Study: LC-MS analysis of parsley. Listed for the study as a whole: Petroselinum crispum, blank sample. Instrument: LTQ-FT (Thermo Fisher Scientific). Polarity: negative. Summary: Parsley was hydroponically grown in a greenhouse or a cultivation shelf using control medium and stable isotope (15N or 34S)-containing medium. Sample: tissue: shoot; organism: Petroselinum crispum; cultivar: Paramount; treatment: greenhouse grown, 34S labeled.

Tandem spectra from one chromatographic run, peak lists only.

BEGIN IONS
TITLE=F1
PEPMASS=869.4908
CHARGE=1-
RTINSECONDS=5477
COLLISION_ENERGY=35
287.279 8
354.815 7
379.132 56
397.147 90
411.335 6
415.190 31
591.102 100
609.260 50
657.193 40
675.195 36
785.146 9
805.083 14
849.071 8
851.199 16
END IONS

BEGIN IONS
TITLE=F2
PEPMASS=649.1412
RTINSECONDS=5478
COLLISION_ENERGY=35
357.245 2
406.258 2
429.322 2
565.258 2
587.472 3
589.337 4
591.244 3
595.519 4
603.909 4
605.124 100
607.516 1
613.168 2
630.674 3
631.380 12
END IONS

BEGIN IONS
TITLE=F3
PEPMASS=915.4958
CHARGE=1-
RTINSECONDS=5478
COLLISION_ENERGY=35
331.280 61
501.066 46
510.554 49
677.481 47
715.616 69
786.734 70
805.059 61
832.192 49
841.662 49
869.966 48
871.305 63
895.020 100
897.749 41
900.366 64
END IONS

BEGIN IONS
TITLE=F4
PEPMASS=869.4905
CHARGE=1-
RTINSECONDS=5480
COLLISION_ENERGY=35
277.330 38
305.292 13
379.157 54
397.138 100
415.086 31
443.545 9
591.216 86
609.167 40
657.033 52
675.245 45
717.452 8
807.498 12
823.299 10
851.455 14
END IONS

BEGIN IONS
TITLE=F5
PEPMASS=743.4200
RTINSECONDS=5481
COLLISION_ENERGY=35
255.237 10
277.308 7
279.297 17
412.414 2
413.245 2
415.188 2
465.371 2
483.412 3
505.325 2
507.281 100
665.073 6
698.942 2
699.710 2
707.425 1
END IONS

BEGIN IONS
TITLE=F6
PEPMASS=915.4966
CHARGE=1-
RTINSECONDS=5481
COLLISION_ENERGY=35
471.503 16
529.714 28
609.064 45
739.724 20
746.377 14
751.730 28
763.691 48
765.741 13
854.706 16
855.853 22
861.611 22
869.301 24
871.095 100
897.496 51
END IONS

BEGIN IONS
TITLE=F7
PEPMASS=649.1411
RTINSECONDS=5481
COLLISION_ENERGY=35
335.158 2
353.307 2
463.816 3
481.482 1
533.613 1
545.285 1
581.184 3
590.086 3
603.328 2
605.137 100
607.233 1
630.650 8
631.509 2
632.185 2
END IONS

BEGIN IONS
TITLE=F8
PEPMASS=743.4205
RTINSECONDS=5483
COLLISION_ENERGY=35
277.278 9
391.129 1
412.421 2
413.345 4
415.284 1
483.399 4
487.217 1
504.975 1
507.408 100
665.221 7
END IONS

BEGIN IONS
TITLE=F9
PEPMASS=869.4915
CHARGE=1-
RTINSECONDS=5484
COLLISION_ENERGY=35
277.215 24
278.228 35
379.147 100
380.076 51
397.052 81
398.134 59
591.219 80
592.110 72
609.046 28
610.177 64
657.696 64
658.404 27
676.018 63
785.899 23
END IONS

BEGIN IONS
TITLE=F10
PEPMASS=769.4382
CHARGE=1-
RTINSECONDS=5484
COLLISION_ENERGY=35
279.253 35
281.190 32
380.274 39
382.083 32
507.615 39
568.959 27
637.775 40
649.080 38
685.116 65
685.771 37
725.390 89
733.165 100
741.062 52
750.348 66
END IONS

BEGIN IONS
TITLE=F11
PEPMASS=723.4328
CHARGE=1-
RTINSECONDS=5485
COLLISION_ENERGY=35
252.957 59
275.287 32
429.125 50
441.514 35
469.373 64
638.777 38
655.805 44
663.705 69
677.255 38
678.971 89
693.924 43
702.961 32
704.790 100
705.581 78
END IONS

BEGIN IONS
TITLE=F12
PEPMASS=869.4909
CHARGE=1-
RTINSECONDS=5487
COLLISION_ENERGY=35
277.286 44
306.025 29
379.148 97
397.182 100
398.153 54
500.367 24
590.704 37
591.538 89
592.332 65
609.304 40
610.255 47
657.125 51
658.225 27
676.112 54
END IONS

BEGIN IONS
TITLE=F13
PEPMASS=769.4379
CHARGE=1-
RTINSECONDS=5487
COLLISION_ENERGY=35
275.321 21
277.324 29
279.320 16
383.039 21
457.314 17
507.237 32
601.477 24
666.875 28
684.056 25
685.549 100
721.556 27
750.743 31
751.474 36
755.429 16
END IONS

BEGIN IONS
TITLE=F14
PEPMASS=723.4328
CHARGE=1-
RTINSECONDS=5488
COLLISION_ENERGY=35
209.169 12
264.901 5
277.300 26
279.170 12
293.105 17
445.523 5
466.422 5
469.488 12
532.280 6
660.733 6
665.533 4
678.886 68
705.221 100
712.724 5
END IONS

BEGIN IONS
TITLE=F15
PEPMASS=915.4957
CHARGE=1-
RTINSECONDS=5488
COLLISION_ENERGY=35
443.449 100
479.918 18
754.315 23
770.502 36
782.292 9
784.336 13
848.709 27
870.331 10
871.862 42
896.092 51
902.698 15
END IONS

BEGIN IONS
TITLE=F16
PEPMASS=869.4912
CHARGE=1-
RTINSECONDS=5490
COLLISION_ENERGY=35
277.270 24
278.138 17
379.239 44
380.114 20
397.153 74
398.190 52
415.278 21
591.117 75
592.295 100
609.338 21
610.278 35
657.486 31
658.155 36
720.268 10
END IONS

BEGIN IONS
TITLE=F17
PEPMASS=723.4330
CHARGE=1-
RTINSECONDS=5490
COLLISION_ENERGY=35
277.314 27
371.284 16
445.431 8
463.305 29
469.350 27
616.831 8
638.533 18
654.643 14
662.376 13
668.533 21
679.018 46
680.006 12
687.452 12
705.311 100
END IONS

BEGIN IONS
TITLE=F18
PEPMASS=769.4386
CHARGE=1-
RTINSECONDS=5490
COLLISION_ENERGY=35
395.295 22
461.062 25
483.555 36
513.362 38
577.566 19
648.611 19
685.722 100
708.655 26
722.880 46
723.679 33
724.775 66
725.442 32
742.165 18
751.629 52
END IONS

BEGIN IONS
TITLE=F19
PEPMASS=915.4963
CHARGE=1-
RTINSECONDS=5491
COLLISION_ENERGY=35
420.354 52
479.235 24
492.366 29
554.831 55
716.037 29
740.586 24
759.506 38
768.503 100
790.211 24
848.648 79
858.516 71
901.351 27
END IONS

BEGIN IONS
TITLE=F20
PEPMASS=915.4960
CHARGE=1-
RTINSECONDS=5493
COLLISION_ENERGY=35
752.274 43
826.588 25
839.135 62
844.698 25
856.323 83
868.831 100
871.998 51
888.745 57
END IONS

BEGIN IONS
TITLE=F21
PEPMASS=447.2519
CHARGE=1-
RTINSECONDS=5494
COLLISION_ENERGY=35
279.227 100
END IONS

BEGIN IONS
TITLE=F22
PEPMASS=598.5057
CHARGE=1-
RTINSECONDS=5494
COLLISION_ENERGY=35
300.262 2
538.308 1
552.429 100
555.516 2
580.415 8
581.276 2
END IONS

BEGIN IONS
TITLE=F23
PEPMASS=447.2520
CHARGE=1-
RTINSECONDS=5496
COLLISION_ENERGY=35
184.980 2
279.207 100
429.306 1
END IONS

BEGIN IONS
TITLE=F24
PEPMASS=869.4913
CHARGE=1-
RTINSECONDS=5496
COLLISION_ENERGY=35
277.340 35
380.071 43
381.308 37
397.245 75
398.257 64
399.077 31
590.996 35
592.204 100
593.336 82
610.253 30
611.357 28
656.796 30
657.844 51
659.174 44
END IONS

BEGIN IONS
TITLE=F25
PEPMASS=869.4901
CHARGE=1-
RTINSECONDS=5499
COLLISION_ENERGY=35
277.303 45
288.255 19
379.095 55
380.408 44
397.165 57
399.330 32
497.529 18
591.153 29
592.341 100
593.152 65
611.384 45
658.368 46
659.092 72
676.492 44
END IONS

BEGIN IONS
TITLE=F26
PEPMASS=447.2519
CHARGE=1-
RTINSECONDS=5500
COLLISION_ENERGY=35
279.206 100
END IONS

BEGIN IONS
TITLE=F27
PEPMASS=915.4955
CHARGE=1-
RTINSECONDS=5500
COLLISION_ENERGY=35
367.951 63
486.474 31
737.627 100
741.671 48
783.780 28
824.843 58
837.380 47
859.765 69
873.355 65
881.227 42
888.962 60
END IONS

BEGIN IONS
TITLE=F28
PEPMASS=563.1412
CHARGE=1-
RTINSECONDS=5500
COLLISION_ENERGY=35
269.022 100
311.086 2
371.117 1
431.130 23
443.047 3
517.225 2
545.393 2
END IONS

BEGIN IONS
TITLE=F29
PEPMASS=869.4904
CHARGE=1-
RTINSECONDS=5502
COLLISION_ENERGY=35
277.347 30
287.231 8
305.147 5
379.216 55
397.288 72
415.194 12
591.224 100
608.651 5
609.308 46
612.440 2
657.146 47
675.143 36
849.176 3
851.566 4
END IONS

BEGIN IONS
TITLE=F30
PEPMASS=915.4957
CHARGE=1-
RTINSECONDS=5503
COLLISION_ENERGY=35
445.315 68
456.951 24
583.276 29
626.320 49
817.712 100
847.577 20
855.878 27
869.434 61
871.681 22
895.897 75
897.882 56
END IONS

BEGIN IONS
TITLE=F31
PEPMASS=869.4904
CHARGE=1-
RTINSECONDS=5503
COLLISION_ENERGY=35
278.300 30
379.161 49
380.315 48
397.247 45
398.261 18
399.233 38
415.381 23
591.436 87
592.285 100
593.212 61
610.334 21
658.231 23
677.360 40
853.368 41
END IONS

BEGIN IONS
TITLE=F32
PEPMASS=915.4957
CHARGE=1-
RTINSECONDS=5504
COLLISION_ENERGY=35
432.969 20
447.964 24
469.432 83
506.784 64
601.458 93
618.012 37
623.901 95
835.479 64
875.882 28
881.294 60
883.406 100
896.832 56
END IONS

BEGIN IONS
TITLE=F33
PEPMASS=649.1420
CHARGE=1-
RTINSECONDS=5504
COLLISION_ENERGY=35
417.434 1
434.989 1
447.086 2
449.911 1
495.503 2
565.122 4
580.680 1
585.327 2
593.120 2
603.311 2
605.243 100
609.096 2
630.557 2
631.583 8
END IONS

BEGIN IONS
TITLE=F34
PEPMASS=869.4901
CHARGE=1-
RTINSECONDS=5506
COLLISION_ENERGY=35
277.206 29
287.273 3
301.001 2
305.139 3
379.145 51
397.238 68
415.250 13
443.487 5
565.302 4
591.180 100
609.195 49
657.149 45
675.168 30
851.394 3
END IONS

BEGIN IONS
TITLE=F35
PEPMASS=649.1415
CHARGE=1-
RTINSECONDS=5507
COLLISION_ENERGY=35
402.123 5
484.447 4
501.762 4
523.393 5
587.523 4
589.268 4
602.329 4
603.027 3
604.496 15
605.262 100
612.987 8
614.294 3
629.001 6
631.542 5
END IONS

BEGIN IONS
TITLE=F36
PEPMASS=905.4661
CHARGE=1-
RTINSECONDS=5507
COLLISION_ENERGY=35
277.308 6
305.038 6
379.196 11
397.217 11
461.359 3
591.148 17
609.290 6
657.121 10
675.194 6
860.964 4
865.964 2
869.178 100
870.056 4
885.797 5
END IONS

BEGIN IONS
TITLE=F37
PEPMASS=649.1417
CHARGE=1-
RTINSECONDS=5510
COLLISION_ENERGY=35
267.288 4
312.112 2
459.412 2
478.784 2
501.661 4
549.330 3
559.142 3
591.609 3
603.037 6
605.208 100
612.102 2
628.980 5
631.224 10
633.509 2
END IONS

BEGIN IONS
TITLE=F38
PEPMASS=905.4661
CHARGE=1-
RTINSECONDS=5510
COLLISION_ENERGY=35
379.005 10
397.207 18
415.136 4
429.149 2
591.062 23
609.015 17
609.636 2
657.075 3
675.240 5
846.990 3
857.843 3
861.549 2
869.159 100
885.628 8
END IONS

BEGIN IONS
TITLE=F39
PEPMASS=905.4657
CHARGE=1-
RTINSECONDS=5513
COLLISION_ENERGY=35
277.325 14
379.247 20
397.198 16
591.160 50
609.035 10
657.008 19
675.414 8
818.691 3
847.776 6
861.887 5
869.137 100
886.256 8
887.283 7
895.837 5
END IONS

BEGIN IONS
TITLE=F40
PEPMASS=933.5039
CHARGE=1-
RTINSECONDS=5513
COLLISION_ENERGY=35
430.966 100
505.447 30
507.576 88
545.144 27
590.594 93
774.761 50
804.756 27
820.900 57
853.252 32
END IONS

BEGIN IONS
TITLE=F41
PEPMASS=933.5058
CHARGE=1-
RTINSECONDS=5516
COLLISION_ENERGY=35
412.556 25
772.261 42
888.843 100
901.420 18
END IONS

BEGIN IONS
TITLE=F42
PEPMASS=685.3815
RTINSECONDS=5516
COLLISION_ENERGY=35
255.275 33
277.186 17
279.270 100
423.255 17
447.269 3
512.972 6
621.191 2
638.765 4
667.589 1
END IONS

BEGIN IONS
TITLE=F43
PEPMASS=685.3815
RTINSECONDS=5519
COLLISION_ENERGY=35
255.247 40
256.293 2
277.255 17
279.328 100
423.304 14
447.291 3
512.840 3
621.025 3
638.884 5
667.041 2
667.749 1
END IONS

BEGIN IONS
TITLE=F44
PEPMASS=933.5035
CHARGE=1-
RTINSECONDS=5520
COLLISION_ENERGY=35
567.101 38
588.813 76
643.255 100
717.826 78
775.490 35
852.556 88
873.811 20
905.519 52
915.850 64
END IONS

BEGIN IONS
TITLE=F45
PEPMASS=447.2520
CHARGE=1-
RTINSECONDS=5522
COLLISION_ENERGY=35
185.011 1
279.248 100
429.642 1
END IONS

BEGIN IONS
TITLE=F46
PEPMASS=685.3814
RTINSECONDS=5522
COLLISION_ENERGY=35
277.273 20
279.227 100
423.262 14
431.384 3
447.290 1
448.545 3
512.928 11
600.901 1
621.221 2
638.883 4
667.482 1
END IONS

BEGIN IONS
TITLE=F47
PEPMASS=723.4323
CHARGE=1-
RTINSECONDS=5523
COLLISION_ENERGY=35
255.279 13
293.161 17
369.388 17
443.439 39
463.346 27
469.477 100
576.545 16
615.004 12
633.596 18
655.072 16
677.056 29
679.096 70
704.637 89
705.485 97
END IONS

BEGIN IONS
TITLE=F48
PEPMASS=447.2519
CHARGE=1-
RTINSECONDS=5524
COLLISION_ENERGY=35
184.963 1
279.324 100
429.202 1
END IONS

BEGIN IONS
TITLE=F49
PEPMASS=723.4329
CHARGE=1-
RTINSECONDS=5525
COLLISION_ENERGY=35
277.276 42
349.167 10
443.477 12
445.290 10
459.453 12
463.351 28
469.470 39
485.691 11
576.405 22
664.997 17
678.504 11
679.199 29
704.594 42
705.457 100
END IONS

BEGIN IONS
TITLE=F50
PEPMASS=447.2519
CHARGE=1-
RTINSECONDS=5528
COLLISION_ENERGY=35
184.975 1
279.224 100
END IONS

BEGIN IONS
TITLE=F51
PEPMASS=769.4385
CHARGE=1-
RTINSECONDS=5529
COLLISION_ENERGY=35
281.307 36
505.317 37
550.674 37
573.303 37
575.399 77
637.109 48
678.075 50
681.399 32
701.102 40
705.482 49
723.262 100
724.914 47
733.875 40
737.801 63
END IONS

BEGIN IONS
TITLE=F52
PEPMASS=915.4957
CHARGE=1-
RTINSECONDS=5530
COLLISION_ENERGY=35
297.270 15
330.376 23
499.295 19
661.305 14
735.011 34
740.990 22
751.323 19
861.650 14
869.312 100
896.826 43
897.545 34
906.963 23
END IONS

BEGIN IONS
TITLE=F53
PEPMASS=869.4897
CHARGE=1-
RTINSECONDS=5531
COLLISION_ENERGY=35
277.315 33
287.146 4
301.118 3
305.083 4
361.169 3
379.188 61
397.206 83
415.264 15
443.218 3
591.256 100
608.647 5
609.342 38
657.003 47
675.213 40
END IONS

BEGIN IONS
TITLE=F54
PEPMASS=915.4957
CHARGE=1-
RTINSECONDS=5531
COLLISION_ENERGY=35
300.139 31
405.150 55
451.115 15
603.523 62
658.631 15
684.226 31
716.989 100
739.253 64
833.130 65
857.785 31
863.382 14
871.441 30
885.534 37
899.473 60
END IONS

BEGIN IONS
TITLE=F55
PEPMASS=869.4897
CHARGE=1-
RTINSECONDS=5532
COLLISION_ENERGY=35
277.312 34
278.225 42
379.188 61
381.204 30
397.322 78
398.171 49
591.406 28
592.194 99
593.083 99
611.225 100
658.064 38
659.124 90
676.358 43
677.178 45
END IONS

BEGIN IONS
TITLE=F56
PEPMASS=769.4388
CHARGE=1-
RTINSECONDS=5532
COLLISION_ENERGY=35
279.085 57
506.019 31
535.236 18
563.322 22
622.278 19
650.519 20
685.402 85
702.709 20
723.232 92
733.374 61
740.928 27
749.879 31
751.565 100
754.678 18
END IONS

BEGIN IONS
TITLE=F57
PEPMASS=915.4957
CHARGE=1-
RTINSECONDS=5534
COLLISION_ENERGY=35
783.150 37
798.963 66
828.849 74
861.654 67
869.209 100
871.543 25
897.310 46
END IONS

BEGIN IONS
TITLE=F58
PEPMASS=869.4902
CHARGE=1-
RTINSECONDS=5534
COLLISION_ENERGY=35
277.265 39
287.221 3
300.864 4
361.129 4
379.180 63
397.219 81
415.235 15
443.469 5
565.124 3
591.201 100
609.264 50
657.059 45
675.157 31
851.410 7
END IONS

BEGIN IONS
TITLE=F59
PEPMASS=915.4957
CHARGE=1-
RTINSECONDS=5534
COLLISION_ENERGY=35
343.131 43
479.308 43
579.542 32
639.025 53
693.200 29
747.157 47
845.305 32
861.542 62
873.465 42
879.056 100
END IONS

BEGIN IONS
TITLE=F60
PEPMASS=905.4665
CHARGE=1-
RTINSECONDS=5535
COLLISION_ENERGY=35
277.296 8
379.254 7
397.190 21
504.117 3
591.155 23
609.169 13
631.536 4
657.174 9
675.234 11
676.196 3
715.595 3
869.171 100
885.488 6
887.360 4
END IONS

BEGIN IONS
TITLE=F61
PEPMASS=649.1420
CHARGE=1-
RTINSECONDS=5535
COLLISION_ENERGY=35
503.169 2
517.331 4
563.408 4
564.285 2
569.432 2
586.348 3
593.528 2
594.687 4
603.249 4
605.123 100
605.748 5
621.528 4
630.809 13
631.758 20
END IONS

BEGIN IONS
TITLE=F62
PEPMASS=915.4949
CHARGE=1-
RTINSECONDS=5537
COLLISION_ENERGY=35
381.231 46
463.745 32
616.943 16
696.440 30
766.767 24
835.476 15
855.025 64
855.808 93
869.575 39
870.868 100
871.636 19
896.168 20
897.753 23
END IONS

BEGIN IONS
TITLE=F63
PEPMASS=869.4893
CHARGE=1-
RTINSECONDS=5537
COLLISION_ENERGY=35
277.307 36
287.147 10
305.126 6
361.069 5
379.233 67
397.170 81
415.283 18
489.511 4
565.380 3
591.277 100
609.166 49
657.025 50
675.152 38
851.204 3
END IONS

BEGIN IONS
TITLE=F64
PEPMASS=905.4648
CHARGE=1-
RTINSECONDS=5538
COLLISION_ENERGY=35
259.233 2
277.309 10
379.266 11
397.362 15
415.154 2
565.240 3
591.283 18
609.499 4
657.062 29
675.092 10
821.201 2
868.767 26
869.384 100
885.962 17
END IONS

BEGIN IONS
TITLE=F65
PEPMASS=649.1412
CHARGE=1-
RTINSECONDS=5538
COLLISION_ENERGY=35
432.117 2
434.176 3
442.096 2
525.265 2
563.577 2
583.373 2
588.732 2
595.596 5
602.672 3
605.288 100
613.680 2
617.121 2
629.516 5
630.724 2
END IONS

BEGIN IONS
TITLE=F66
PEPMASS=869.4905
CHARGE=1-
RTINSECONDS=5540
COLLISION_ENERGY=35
277.155 32
278.262 14
379.145 47
380.237 34
397.168 77
398.218 54
415.204 15
591.279 65
592.316 100
609.220 32
610.249 42
656.903 20
658.101 60
676.145 43
END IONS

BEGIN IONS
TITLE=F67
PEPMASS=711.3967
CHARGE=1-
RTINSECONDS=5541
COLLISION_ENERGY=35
249.206 2
279.217 55
280.202 33
281.332 12
415.305 2
433.257 7
447.422 2
448.345 5
449.397 3
564.393 1
613.580 1
637.300 4
665.170 100
693.417 5
END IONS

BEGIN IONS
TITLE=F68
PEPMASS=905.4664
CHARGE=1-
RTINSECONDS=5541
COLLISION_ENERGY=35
277.312 4
379.312 16
397.222 27
415.179 6
591.290 13
609.300 14
643.912 4
657.028 17
675.198 11
761.047 4
782.983 6
800.891 5
869.153 100
885.990 5
END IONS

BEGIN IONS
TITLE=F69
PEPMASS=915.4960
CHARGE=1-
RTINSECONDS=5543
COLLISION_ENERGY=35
342.333 35
556.193 30
586.302 28
630.137 45
659.115 23
740.346 64
831.714 30
836.179 33
854.463 67
869.955 45
870.600 23
897.704 100
898.462 33
899.120 38
END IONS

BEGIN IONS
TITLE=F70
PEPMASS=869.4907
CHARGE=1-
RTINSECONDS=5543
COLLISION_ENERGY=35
277.264 41
278.310 18
379.119 44
380.223 30
397.194 91
398.246 31
591.091 73
592.209 100
609.158 31
610.196 59
657.174 42
658.279 58
675.219 25
676.094 44
END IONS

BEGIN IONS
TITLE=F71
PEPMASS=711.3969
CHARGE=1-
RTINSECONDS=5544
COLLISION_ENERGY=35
279.263 28
280.315 19
281.213 7
415.142 5
429.713 1
433.229 4
447.260 2
448.403 3
449.312 2
665.164 100
691.208 2
693.453 2
END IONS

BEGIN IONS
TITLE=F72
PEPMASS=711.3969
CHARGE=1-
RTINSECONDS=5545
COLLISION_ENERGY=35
249.247 5
279.336 26
281.273 17
414.940 4
431.356 2
433.211 6
434.193 2
449.217 3
459.325 2
651.570 2
665.094 16
666.184 100
667.859 3
693.314 3
END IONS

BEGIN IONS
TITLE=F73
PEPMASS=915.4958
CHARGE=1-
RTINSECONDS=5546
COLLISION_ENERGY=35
404.288 24
513.814 62
646.086 28
668.555 49
721.402 22
736.990 38
785.582 44
858.223 32
870.237 100
872.827 33
880.592 41
896.133 75
897.248 33
898.846 47
END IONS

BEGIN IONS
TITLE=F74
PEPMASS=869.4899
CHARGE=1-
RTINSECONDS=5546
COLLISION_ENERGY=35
277.253 24
278.306 20
379.159 49
380.222 35
397.223 100
398.149 34
415.252 19
591.280 52
592.190 69
609.198 20
610.205 26
657.643 22
658.270 50
676.211 41
END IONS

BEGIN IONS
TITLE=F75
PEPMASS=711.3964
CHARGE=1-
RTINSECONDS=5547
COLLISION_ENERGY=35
279.250 19
280.301 18
281.273 7
415.086 2
433.072 4
447.489 3
448.422 1
664.611 9
665.217 100
692.699 1
END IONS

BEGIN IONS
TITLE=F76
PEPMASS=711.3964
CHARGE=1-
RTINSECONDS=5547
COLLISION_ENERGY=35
279.271 18
280.322 9
281.239 35
384.401 3
415.166 4
433.183 8
434.235 4
447.395 3
449.281 3
665.236 44
666.217 100
693.170 8
694.380 2
701.715 2
END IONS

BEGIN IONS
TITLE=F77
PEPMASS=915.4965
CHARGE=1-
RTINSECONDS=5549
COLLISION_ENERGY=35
442.701 100
564.114 34
592.493 19
619.202 67
854.556 45
870.076 39
872.293 71
896.891 49
END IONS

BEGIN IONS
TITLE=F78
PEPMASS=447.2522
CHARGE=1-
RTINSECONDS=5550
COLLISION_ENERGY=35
279.275 100
END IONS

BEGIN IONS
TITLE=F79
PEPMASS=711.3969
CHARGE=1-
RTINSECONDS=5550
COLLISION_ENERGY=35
250.229 2
279.279 18
281.339 19
415.170 3
416.178 3
434.108 3
448.419 3
449.318 4
665.094 59
666.257 100
667.832 3
670.359 2
692.932 3
694.344 2
END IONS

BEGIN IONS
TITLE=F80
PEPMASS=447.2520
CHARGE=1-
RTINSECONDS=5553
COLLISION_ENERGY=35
279.234 100
END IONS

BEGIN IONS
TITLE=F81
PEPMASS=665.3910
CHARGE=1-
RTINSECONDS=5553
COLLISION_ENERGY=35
197.217 90
249.309 100
275.219 8
385.432 9
415.370 62
433.212 63
605.617 16
618.963 15
621.334 12
636.183 17
645.140 10
647.193 28
647.824 17
655.714 15
END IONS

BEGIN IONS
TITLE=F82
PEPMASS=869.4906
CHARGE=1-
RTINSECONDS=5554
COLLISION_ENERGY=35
278.182 34
379.000 44
397.093 100
398.191 49
563.200 59
592.115 59
593.253 38
610.162 27
611.176 30
658.997 58
677.379 38
786.980 63
823.110 28
827.370 45
END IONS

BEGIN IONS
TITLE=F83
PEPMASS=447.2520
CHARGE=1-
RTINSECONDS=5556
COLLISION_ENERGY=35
279.235 100
END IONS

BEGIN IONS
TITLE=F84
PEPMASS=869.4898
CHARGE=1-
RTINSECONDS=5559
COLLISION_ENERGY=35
277.195 32
287.105 4
305.077 8
319.243 4
379.122 57
397.238 84
415.318 19
591.245 100
609.152 35
657.153 40
675.082 36
717.420 3
824.598 3
851.390 6
END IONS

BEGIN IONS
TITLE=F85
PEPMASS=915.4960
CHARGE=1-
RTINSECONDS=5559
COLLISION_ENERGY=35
548.416 57
555.662 41
790.486 56
825.757 63
828.266 94
869.332 100
870.065 42
897.238 64
END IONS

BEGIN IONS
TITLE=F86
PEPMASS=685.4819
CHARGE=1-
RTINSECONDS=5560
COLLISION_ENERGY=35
227.248 4
256.278 11
278.170 2
279.279 100
280.240 28
404.931 2
423.352 12
424.301 7
500.347 1
622.028 1
627.716 1
645.378 1
669.387 1
END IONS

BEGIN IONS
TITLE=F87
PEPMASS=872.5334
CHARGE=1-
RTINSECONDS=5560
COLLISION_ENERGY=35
325.384 1
399.216 2
594.392 1
611.744 2
612.395 1
660.336 1
678.023 3
730.197 2
767.375 4
808.013 1
812.321 100
826.209 85
826.838 8
854.102 2
END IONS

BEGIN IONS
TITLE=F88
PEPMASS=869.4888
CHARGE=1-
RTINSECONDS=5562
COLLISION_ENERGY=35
277.290 30
287.163 6
305.087 4
361.200 4
379.151 54
397.163 68
415.268 24
591.220 100
609.205 48
657.070 44
675.173 37
837.646 3
848.979 5
851.078 5
END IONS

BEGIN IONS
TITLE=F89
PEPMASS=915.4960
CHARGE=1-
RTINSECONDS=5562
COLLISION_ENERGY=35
414.978 22
784.377 49
790.869 60
814.739 59
821.377 36
823.521 34
831.552 28
869.048 100
871.600 24
895.924 21
897.310 79
909.784 28
END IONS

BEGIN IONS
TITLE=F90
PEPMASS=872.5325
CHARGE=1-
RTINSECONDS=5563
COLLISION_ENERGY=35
379.205 3
564.376 2
593.505 2
660.092 2
677.300 3
695.103 2
708.247 3
767.527 2
768.157 4
811.678 11
812.481 100
826.355 62
828.195 2
841.804 3
END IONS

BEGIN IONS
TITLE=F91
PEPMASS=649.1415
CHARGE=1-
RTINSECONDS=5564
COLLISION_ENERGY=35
412.102 5
531.801 3
545.478 3
575.749 2
587.554 3
593.515 4
602.789 5
603.583 6
605.231 100
605.869 4
607.104 4
617.616 4
631.267 8
632.128 3
END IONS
